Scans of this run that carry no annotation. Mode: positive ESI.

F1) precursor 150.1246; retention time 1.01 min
93.0688:7 106.0663:9 107.0721:8 118.0679:8 119.0713:7 120.0800:8 120.9616:7 122.0937:8 132.0847:16 134.0964:52 135.1037:100 136.1062:31 136.9083:6 150.1284:31

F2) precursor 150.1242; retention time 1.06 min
93.0708:10 96.0784:10 107.0804:11 117.0775:10 118.0637:7 119.0714:9 120.0841:16 134.0968:33 135.1046:100 136.1077:9 138.0589:7 139.9453:5 150.1252:7

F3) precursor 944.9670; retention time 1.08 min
611.8190:93 681.6940:100 748.7300:93 771.2862:86 812.0763:79 869.6329:57

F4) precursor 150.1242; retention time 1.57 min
91.0543:7 95.0763:6 106.0645:10 107.0771:9 108.0795:8 116.0611:11 118.0593:11 120.0824:20 122.0915:13 133.8748:5 134.0971:60 135.1046:100 136.1066:30 150.1208:9

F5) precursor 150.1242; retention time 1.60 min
104.0116:11 107.0743:6 116.9317:12 120.0812:20 121.0822:4 132.0804:10 132.9073:9 134.0970:38 134.9572:7 135.1044:100 136.1077:38 142.9753:11 145.9606:7 150.1282:32

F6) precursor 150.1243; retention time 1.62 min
106.0634:12 117.9275:10 120.0816:8 122.0564:13 134.0961:43 135.1042:100 136.1080:19 137.1088:7 150.1275:17

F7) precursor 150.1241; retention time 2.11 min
104.0481:5 106.0635:9 107.0702:6 107.0866:11 108.0754:10 118.0659:14 120.0814:11 121.1106:5 134.0964:38 135.1055:100 136.1079:11 148.1131:8

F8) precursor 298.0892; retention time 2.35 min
91.0523:19 109.0519:19 109.0997:20 136.0604:100 149.9057:22 150.9797:19 183.9435:21 208.9373:22 215.8867:20 222.9290:20 225.9103:18 240.9288:20 260.8923:24 288.8985:18

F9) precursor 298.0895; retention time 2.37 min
100.9611:12 121.9573:11 136.0611:100 137.0434:18 156.9806:13 160.9122:16 182.9139:12 195.8695:16 200.8925:13 205.8935:13 219.1624:12 248.9458:12 255.8859:14 290.8966:13

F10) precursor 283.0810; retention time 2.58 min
97.9682:21 112.0612:19 119.0388:21 136.0626:100 137.0623:18 169.0924:18 170.9583:25 182.9411:18 200.7913:17 230.9369:17 231.0215:19 238.0005:22 264.1593:17 266.9256:19

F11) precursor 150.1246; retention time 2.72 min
91.0523:7 98.9614:9 107.0721:15 108.0773:4 116.0632:7 118.0667:8 120.0794:31 121.0864:4 133.0884:5 134.0966:41 135.0518:6 135.1039:100 136.1090:17 146.9671:7

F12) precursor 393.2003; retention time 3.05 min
117.0753:67 119.0518:63 141.0753:100 173.0278:69 205.9793:98 221.0582:66 233.1163:65 251.0070:73 256.1823:60 280.8930:60 281.9413:67 307.0793:60 316.8971:75 323.1452:90

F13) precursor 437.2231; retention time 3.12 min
136.0778:72 143.1155:83 154.1213:78 157.0181:75 159.0822:75 181.1767:81 215.0543:69 247.9766:80 293.2129:78 306.9119:100 333.2325:73 335.8716:81 344.1393:73 394.0366:78

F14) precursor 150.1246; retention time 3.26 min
95.0684:5 104.0519:8 107.0710:7 108.0830:6 116.9287:5 117.9272:5 118.0656:5 119.0771:7 120.0807:33 121.0842:6 122.0944:8 134.0968:55 135.1040:100 136.1068:11

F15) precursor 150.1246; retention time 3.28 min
90.9041:8 95.0800:6 96.9953:6 107.0715:8 115.0533:9 118.0699:7 118.0894:8 120.0811:13 121.0840:7 121.0993:8 134.0965:77 135.1041:100 136.1078:12 150.1261:26

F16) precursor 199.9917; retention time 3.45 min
94.9558:19 101.9472:30 107.0492:20 120.9512:19 122.9481:21 138.9512:62 140.9602:92 156.9588:100 157.0701:22 158.9709:33 159.9692:18 174.9712:18 176.9780:62 197.9945:19

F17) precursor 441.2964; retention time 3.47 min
116.0742:16 139.1082:15 185.1659:65 186.1671:24 202.0618:15 203.0872:14 213.1605:100 228.0661:15 229.1563:44 240.9966:14 281.2228:14 336.8785:16 348.8583:16 439.2150:14

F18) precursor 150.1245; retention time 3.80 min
59.9461:4 91.0562:5 103.0536:5 107.0742:6 108.9024:4 117.0818:5 119.0627:4 120.0817:25 134.0969:65 134.1421:4 135.1059:100 136.1069:16 148.0500:6 150.1270:17

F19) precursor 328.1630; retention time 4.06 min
103.0525:31 120.0825:100 130.0681:33 158.0970:23 175.0887:41 175.1208:36 175.1466:22 242.9098:22 248.9299:21 274.0701:21 287.1510:26 287.9778:25 288.9445:21 322.1960:29

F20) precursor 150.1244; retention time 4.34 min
91.0580:7 94.0776:6 95.0743:6 106.0613:5 107.0752:20 118.0636:5 120.0806:20 121.0866:6 134.0964:71 135.1048:100 135.1343:8 136.1065:19 137.1137:5 150.1282:34

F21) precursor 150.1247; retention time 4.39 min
106.0661:6 115.0575:4 120.0805:12 134.0963:32 135.1044:100 136.1075:13 150.1279:14

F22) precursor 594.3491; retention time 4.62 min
104.1104:30 158.0899:16 235.1049:17 294.1784:27 347.2071:19 358.8395:18 411.1388:17 472.1869:16 501.0845:18 518.3057:26 558.3465:32 559.3584:19 576.3529:100 577.3622:33

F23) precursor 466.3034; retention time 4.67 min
107.0865:28 158.0831:62 159.1160:39 199.1466:36 209.1339:42 211.1469:47 213.1625:39 227.1450:50 229.1600:28 319.2413:45 320.2432:27 337.2533:98 412.2831:100 413.2856:39

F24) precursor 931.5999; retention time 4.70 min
135.0542:6 412.2845:46 413.2859:18 430.2983:72 431.2992:17 448.3048:69 449.3110:29 466.3165:100 466.4568:6 467.3206:21 468.3258:11 469.3841:5 495.5621:6 504.2701:5

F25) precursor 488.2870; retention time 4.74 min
97.0602:52 102.0500:47 135.0380:45 161.0917:50 169.0975:42 229.0654:52 242.1168:45 274.1859:50 284.1881:42 349.0672:50 363.8974:49 371.9673:42 392.8407:48 470.2975:100

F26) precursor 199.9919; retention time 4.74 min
101.9475:32 122.9464:18 125.0984:18 134.9409:24 138.9539:34 140.9616:100 142.9585:24 149.0251:18 150.9547:33 156.9608:61 157.9615:30 158.9733:18 176.9834:56 184.1003:22

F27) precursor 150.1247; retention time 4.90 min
91.0552:5 93.0678:5 107.0733:4 120.0810:33 121.0902:6 134.0977:52 135.1045:100 136.1081:11 150.1271:15

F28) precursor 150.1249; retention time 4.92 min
91.0541:4 120.0813:14 134.0973:73 135.1039:100 136.1080:18 150.1266:18

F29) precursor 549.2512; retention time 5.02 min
125.0960:100 184.0804:76 203.0590:83 211.0946:79 251.1581:76 259.0729:76 297.1721:100 324.7998:78 354.9138:83 358.1360:83 377.3984:88 387.2100:78 421.2105:83 547.2186:78

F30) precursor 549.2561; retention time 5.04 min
158.9618:55 163.0730:46 184.0788:100 197.0664:69 243.2267:58 291.1651:53 316.1289:60 331.9987:52 413.0859:49 422.1982:48 442.1837:55 497.3313:50 535.2925:52 547.2422:48

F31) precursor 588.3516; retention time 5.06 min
124.9980:13 154.1013:10 161.1368:13 173.0223:11 179.1436:10 184.0739:100 185.0707:20 263.1213:11 374.6505:14 398.6797:14 399.1169:11 422.3302:13 448.9278:12 588.3591:11

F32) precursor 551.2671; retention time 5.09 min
112.0818:26 129.0553:27 155.0810:23 211.0913:27 231.0993:25 247.1743:28 261.1458:23 279.1271:26 321.1688:24 381.1844:25 408.4379:23 489.2144:28 548.2388:26 549.2612:100

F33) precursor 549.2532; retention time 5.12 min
210.1244:65 216.0770:54 261.0758:62 267.1237:57 301.1309:66 306.7237:64 349.1898:55 368.9525:57 376.8886:54 379.1638:71 398.9227:56 519.2480:57 547.2568:100 547.3374:78

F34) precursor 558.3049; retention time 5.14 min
104.1071:31 151.0826:10 157.0992:9 184.0750:100 185.0774:10 186.0752:11 223.0926:8 335.1863:8 390.8943:9 441.2534:9 522.2890:10 538.3954:8 540.3031:26 541.2160:8

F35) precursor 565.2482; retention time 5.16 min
259.0751:6 267.1206:7 357.1207:6 358.1330:6 379.1714:6 428.1557:7 439.1588:100 440.1622:26 441.1755:43 442.1755:11 526.0450:6 547.2505:7 549.2411:6 563.3060:8

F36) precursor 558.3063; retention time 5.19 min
98.9810:23 104.1059:29 123.0806:22 180.1197:22 184.0743:100 193.1215:22 221.1113:20 245.0701:25 363.9193:20 368.9020:22 377.1699:21 460.4616:26 483.1548:20 541.3214:23

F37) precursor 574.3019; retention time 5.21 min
104.1093:7 124.0761:6 125.0023:6 184.0743:100 185.0773:14 209.1183:6 213.0477:7 355.1720:6 390.9289:7 392.2245:6 404.1259:6 448.2164:13 517.2623:7 530.3388:7

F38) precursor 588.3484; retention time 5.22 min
97.0638:10 107.9634:12 119.0906:11 127.0331:13 164.0652:12 177.0109:10 184.0732:100 185.0759:12 191.1022:14 223.0951:11 259.1333:14 260.0729:14 347.2281:11 401.3541:13

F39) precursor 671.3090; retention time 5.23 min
132.0938:52 167.0667:54 295.1720:52 344.1575:63 347.0952:52 353.1576:61 364.2121:54 365.1318:60 476.1512:52 482.2503:63 510.2805:62 514.3839:67 579.3194:60 669.3079:100

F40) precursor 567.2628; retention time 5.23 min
155.1135:17 197.0773:24 251.1266:24 259.0829:23 275.0749:27 331.1032:21 358.1257:42 375.1275:21 387.1239:20 441.1765:100 442.1734:28 471.4813:16 522.3177:15 549.2673:17

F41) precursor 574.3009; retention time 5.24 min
104.1053:33 111.0793:14 124.9991:19 179.0692:13 184.0737:100 227.1295:15 385.0846:13 389.2550:13 390.6659:16 431.2686:14 444.1821:13 448.2154:57 449.2275:15 450.2151:16

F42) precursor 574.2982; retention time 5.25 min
104.1052:21 135.0794:7 168.1178:7 181.0935:8 184.0740:100 185.0760:18 253.1426:6 255.1478:6 295.1617:7 357.9533:7 430.2084:9 448.2093:37 449.2037:7 540.2963:14

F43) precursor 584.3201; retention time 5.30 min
104.1069:9 107.9678:9 160.1609:11 184.0743:100 184.1057:9 185.0817:10 296.1202:9 331.1579:9 361.1123:9 423.1247:12 437.2869:10 443.2751:10 452.3253:10 487.1362:13

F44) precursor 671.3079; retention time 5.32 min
119.0841:60 155.0860:63 207.1373:60 214.1705:80 223.1189:87 242.9220:63 265.0584:64 311.1550:65 348.0817:63 388.1167:100 396.2235:64 412.1348:84 454.9607:63 512.2686:76

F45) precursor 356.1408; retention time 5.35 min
131.0025:47 156.0373:78 158.9965:80 170.0817:26 173.0220:29 194.0940:41 217.1189:25 219.0440:26 228.0588:58 237.0623:32 275.1202:100 293.0548:61 311.0639:41 331.1457:29

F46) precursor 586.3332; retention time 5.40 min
104.1068:12 105.1101:8 130.0929:7 173.0168:7 184.0736:100 185.0774:19 204.1519:8 211.1086:7 258.1081:11 288.0179:7 299.8983:7 513.2009:9 566.3217:17 567.3292:8

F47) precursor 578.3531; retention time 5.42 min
104.1064:85 132.1042:38 133.1021:15 178.1143:29 184.0733:100 221.1171:16 236.1308:15 301.1167:18 351.1109:16 357.7124:17 537.1765:15 560.3569:65 561.3605:54 576.3602:19

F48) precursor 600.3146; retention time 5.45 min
109.1062:13 123.0832:12 153.0634:12 155.0865:11 184.0748:100 185.0793:11 228.0546:14 271.1136:10 299.1177:12 307.1459:10 334.1382:11 358.1688:11 392.8844:10 404.2513:10

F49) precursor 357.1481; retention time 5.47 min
112.9900:17 147.0306:21 149.0159:27 156.0354:100 158.9987:20 191.0253:30 194.0975:17 203.0191:18 237.0669:18 266.1092:25 275.1336:17 276.1314:49 293.0568:19 311.0685:26

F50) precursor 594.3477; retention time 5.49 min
104.1072:13 117.0709:5 132.1030:7 173.0146:5 179.1118:6 354.0445:5 388.2426:5 406.3026:15 467.1764:7 467.6560:5 468.2601:100 469.2625:26 470.2706:6 508.2878:9

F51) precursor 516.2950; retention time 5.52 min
109.1020:5 119.0845:8 125.0002:9 149.1362:6 157.1005:5 161.1352:4 174.1356:4 175.1497:6 184.0746:100 184.1168:6 185.0809:10 213.1733:4 260.2078:11 294.0623:4

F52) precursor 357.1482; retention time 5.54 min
131.0025:26 147.0316:27 156.0351:32 158.9950:36 161.1354:21 191.0238:23 191.0442:33 195.1054:48 219.0533:23 228.0563:32 233.0361:21 276.1322:100 293.0580:29 315.1646:30

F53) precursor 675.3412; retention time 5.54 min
95.0841:34 105.0717:27 133.1012:22 137.0995:21 145.0513:35 149.1345:32 159.1164:27 161.1328:63 163.0602:65 173.1353:21 175.1494:27 241.1944:100 242.1973:24 259.2083:92

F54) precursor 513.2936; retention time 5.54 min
105.0722:23 107.0893:22 133.1000:27 147.1227:41 149.0956:20 149.1329:34 159.1178:29 162.1470:22 184.0728:100 241.1967:31 260.2135:27 338.0930:28 412.6815:24 416.3403:24

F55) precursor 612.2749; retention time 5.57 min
120.9636:58 193.1243:40 207.0915:26 207.9984:100 229.0227:25 267.1557:27 285.2587:34 293.1306:28 387.2950:30 388.3168:25 427.2783:48 508.2518:31 525.2668:39 525.3005:27

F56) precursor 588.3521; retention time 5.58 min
104.1072:35 179.1543:11 184.0731:100 185.0726:13 260.0512:8 331.2665:18 387.2866:22 388.2950:9 405.2989:22 485.2638:11 485.3229:7 503.2776:10 570.3508:8 572.3015:8

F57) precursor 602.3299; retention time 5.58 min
95.0859:10 104.1069:34 184.0751:100 258.1114:12 273.1451:10 295.1379:11 365.2001:11 422.1993:11 458.2312:12 476.2413:34 477.2364:10 582.4057:12 583.4056:11 588.3592:10

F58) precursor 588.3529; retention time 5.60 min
104.1069:9 107.0906:7 125.0603:7 159.1155:11 175.1493:11 184.0747:100 185.0738:10 271.2080:7 331.2503:9 369.2007:6 387.2924:13 405.3042:8 463.0923:7 570.3570:7

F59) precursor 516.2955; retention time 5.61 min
91.0542:11 104.1079:37 127.0064:9 162.1389:10 165.8214:10 184.0755:100 185.0778:10 195.0903:13 203.0249:10 230.9696:11 305.8596:9 327.0021:9 499.3120:16 504.8549:10

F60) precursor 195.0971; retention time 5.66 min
93.0322:15 95.0507:28 97.9896:11 117.9338:15 118.9952:10 121.0288:100 122.0347:19 134.9429:8 136.9408:10 149.0540:18 156.9555:11 158.0094:11 167.0383:11 174.9763:14

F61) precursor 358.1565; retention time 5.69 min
93.0697:25 109.0272:34 147.0331:51 156.0389:100 183.0434:24 184.1086:24 225.0472:24 228.0559:82 237.0637:41 277.1413:39 293.0602:25 311.0631:32 335.1976:25 358.1595:59

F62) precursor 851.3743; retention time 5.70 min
135.0009:6 173.0959:5 347.1733:5 358.2023:5 435.1336:6 437.1942:100 437.2762:7 438.1947:27 439.2006:17 453.1466:8 541.3364:6 581.5109:7 673.1830:5 710.7839:5

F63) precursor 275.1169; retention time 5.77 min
98.9771:16 100.9922:20 105.0706:40 107.0866:16 110.0105:19 112.9890:27 119.0868:17 131.0019:100 149.0125:63 156.0351:40 159.0518:18 161.0649:21 203.0247:25 233.0303:20

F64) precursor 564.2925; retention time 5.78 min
131.0905:18 146.9823:100 177.1672:21 192.1409:15 279.0808:16 279.1653:22 284.1068:21 317.2118:16 331.2295:28 359.2594:38 381.2410:17 505.2369:49 506.2278:24 519.2106:16

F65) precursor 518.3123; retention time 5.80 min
104.1055:10 146.9849:10 184.0742:100 185.0762:11 210.0751:6 211.0916:7 239.1004:5 240.1139:6 312.2656:5 331.1754:5 352.8209:6 355.0486:5 357.2081:6 431.4131:5

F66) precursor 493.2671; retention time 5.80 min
97.0286:23 105.0698:18 119.0842:28 135.0771:25 135.1202:27 137.0969:25 145.0496:17 159.1211:23 161.1359:47 184.0741:100 185.1315:21 213.1670:22 405.2713:21 448.2619:18

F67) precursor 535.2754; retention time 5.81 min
104.1081:5 116.0140:6 157.0381:5 203.0578:9 235.0957:5 259.0799:7 276.1239:6 284.1143:6 296.1854:7 303.1548:6 351.1824:8 366.1370:5 367.1201:9 533.2723:100

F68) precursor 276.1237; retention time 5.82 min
97.0294:31 112.9898:23 118.0299:32 119.0845:25 123.0169:31 126.0239:27 131.0012:100 133.0090:33 147.0359:27 149.0136:46 150.0156:22 156.0364:79 203.0220:35 233.0457:24

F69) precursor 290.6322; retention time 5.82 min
102.0902:21 104.1082:52 112.9912:54 125.0007:34 136.9341:21 180.9640:31 184.0732:100 210.9697:37 215.0311:21 228.9781:24 240.1009:40 244.1743:21 271.1790:53 285.0174:20

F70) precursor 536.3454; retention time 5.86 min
104.1070:100 105.1081:10 119.0857:10 131.0891:7 132.1011:43 141.0301:6 169.0945:6 178.1083:19 235.1255:6 237.1409:6 404.2380:6 447.3224:6 453.3151:7 481.2290:19

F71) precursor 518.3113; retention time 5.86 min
104.1063:27 105.1089:8 125.0007:9 181.1549:5 184.0738:100 185.0742:14 258.1093:10 259.1526:5 293.1407:5 335.2577:5 387.1919:7 457.2212:10 458.2293:5 500.3144:8

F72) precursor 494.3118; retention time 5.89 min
95.0469:15 104.1073:49 119.0839:15 129.0678:16 132.0889:16 160.1225:16 184.0735:100 185.0757:36 199.1469:16 219.0587:15 309.1812:17 367.1682:17 476.3192:17 477.3182:21

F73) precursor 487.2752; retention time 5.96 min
98.9754:56 154.0918:55 203.0527:100 219.1717:55 230.8401:62 259.0837:62 262.9704:62 291.1755:57 303.1862:59 329.1404:55 354.8771:86 403.2516:56 408.0496:62 416.8565:55

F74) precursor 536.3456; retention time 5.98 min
104.1078:100 121.0625:18 124.0522:18 184.0709:36 221.0762:18 282.9081:19 337.8811:23 352.0970:26 373.8661:18 395.4171:21 431.2282:21 441.4965:22 443.4808:18 533.2872:21

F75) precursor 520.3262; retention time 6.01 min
146.9860:15 151.1115:16 184.0744:100 185.0734:17 191.1104:19 235.9897:15 236.1515:17 237.1161:15 300.1568:16 335.2436:18 367.1569:18 403.1500:15 407.2883:16 433.8297:17

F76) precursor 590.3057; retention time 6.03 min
146.9824:87 184.0729:11 331.2697:18 385.2712:36 385.3224:19 386.2743:16 387.2860:12 405.2990:25 406.3127:12 407.2531:51 408.2603:15 503.2786:11 531.2487:100 532.2479:27

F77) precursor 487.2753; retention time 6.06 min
121.0690:80 174.1344:100 179.1120:76 184.0734:71 241.0775:89 282.9683:72 287.0909:83 292.0896:81 313.6604:87 317.9149:80 319.0798:69 319.3892:71 351.1377:72 369.2204:75

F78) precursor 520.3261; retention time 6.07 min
104.1076:35 121.1031:5 123.0810:6 124.9992:5 184.0746:100 185.0727:9 258.1241:7 314.9447:7 342.8891:6 345.9028:6 346.2360:6 463.2729:7 494.1764:6 502.3171:7

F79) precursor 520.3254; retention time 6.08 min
104.1076:31 119.0886:8 165.1302:8 184.0744:100 184.1136:7 185.0801:9 199.0338:7 208.1154:8 245.1109:8 265.1041:8 293.1411:9 337.2732:11 338.3854:8 502.3212:8

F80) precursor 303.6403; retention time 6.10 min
91.0521:58 104.1047:100 112.9923:61 158.0423:58 166.0648:51 180.9574:61 181.0274:58 181.9647:63 184.0732:82 192.9566:69 210.9662:66 240.1001:56 249.0930:59 265.1133:71

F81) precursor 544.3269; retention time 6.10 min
104.1063:39 105.0327:5 124.9969:5 167.0768:6 184.0736:100 185.0705:9 204.0923:6 205.1685:6 241.1293:6 258.1132:11 275.0757:6 348.9845:7 376.9806:6 526.3267:11

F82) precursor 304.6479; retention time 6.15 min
105.1102:35 107.0884:34 112.9925:84 117.0773:33 125.0002:51 135.0470:35 167.0665:46 182.0373:38 184.0745:100 197.0492:37 212.2381:31 233.9248:37 240.1021:57 264.9035:39

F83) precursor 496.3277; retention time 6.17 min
117.0471:10 123.0453:19 164.1137:12 179.1089:11 182.0829:13 184.0727:100 185.0792:10 187.0250:10 205.0858:10 335.1820:10 350.2721:10 394.1939:10 417.2209:10 463.3031:12

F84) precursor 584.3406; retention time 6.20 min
184.0675:17 185.0733:20 187.1475:16 270.0259:17 273.1219:20 325.1976:18 410.2703:17 450.8735:16 472.3237:16 481.2574:21 505.1987:16 525.2814:100 526.2850:90 544.3539:23

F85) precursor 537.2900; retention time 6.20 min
132.0662:80 132.9849:83 189.1430:81 191.0665:77 193.0413:75 208.0721:81 251.1578:76 266.1430:83 306.1413:97 347.2468:87 353.1160:76 447.3645:100 450.8735:77 534.2970:79

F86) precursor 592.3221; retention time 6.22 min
104.1079:61 105.1127:16 107.9676:15 146.9837:44 176.9961:13 189.9843:26 233.0764:14 249.1598:14 322.6690:15 489.2567:14 507.2534:24 533.2642:100 534.2717:75 535.2827:22

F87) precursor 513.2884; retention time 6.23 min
104.1047:100 123.0410:69 161.1065:63 191.0777:71 245.0858:67 279.0477:69 280.1891:69 301.1891:66 352.1632:67 352.2118:64 356.8396:65 423.3246:67 430.6693:75 478.3286:90

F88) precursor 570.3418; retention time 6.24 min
91.0618:5 104.1074:30 113.0618:5 123.0793:7 129.0691:5 145.1019:6 163.1109:5 184.0741:100 185.0779:8 212.0006:6 258.1136:5 271.2408:5 387.2956:11 479.2262:5

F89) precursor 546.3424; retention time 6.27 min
104.1077:40 123.1184:16 184.0747:100 253.1176:15 258.1034:16 264.1234:15 287.1244:15 323.1129:15 367.9249:24 372.1898:15 376.8982:15 376.9930:16 385.1513:15 544.3630:17

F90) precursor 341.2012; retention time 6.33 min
110.0956:89 111.0981:83 117.0718:89 135.0840:75 135.1087:79 143.0851:93 157.1026:100 169.0972:78 174.1314:79 215.1766:92 251.0822:79 260.1726:84 273.1418:75 323.1842:75

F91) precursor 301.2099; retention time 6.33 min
107.0848:32 117.0685:94 119.0852:94 129.0673:40 131.0859:100 133.1024:43 145.1015:82 159.1165:41 169.1028:36 171.1193:44 180.9577:41 184.0741:34 195.1149:35 199.1474:46

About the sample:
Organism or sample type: Acropora yongei
MS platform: maXis
Sample: method: C18 UPLC, positive ESI, maXis Q-TOF; material: coral tissue extract; extract: 70% methanol
Study: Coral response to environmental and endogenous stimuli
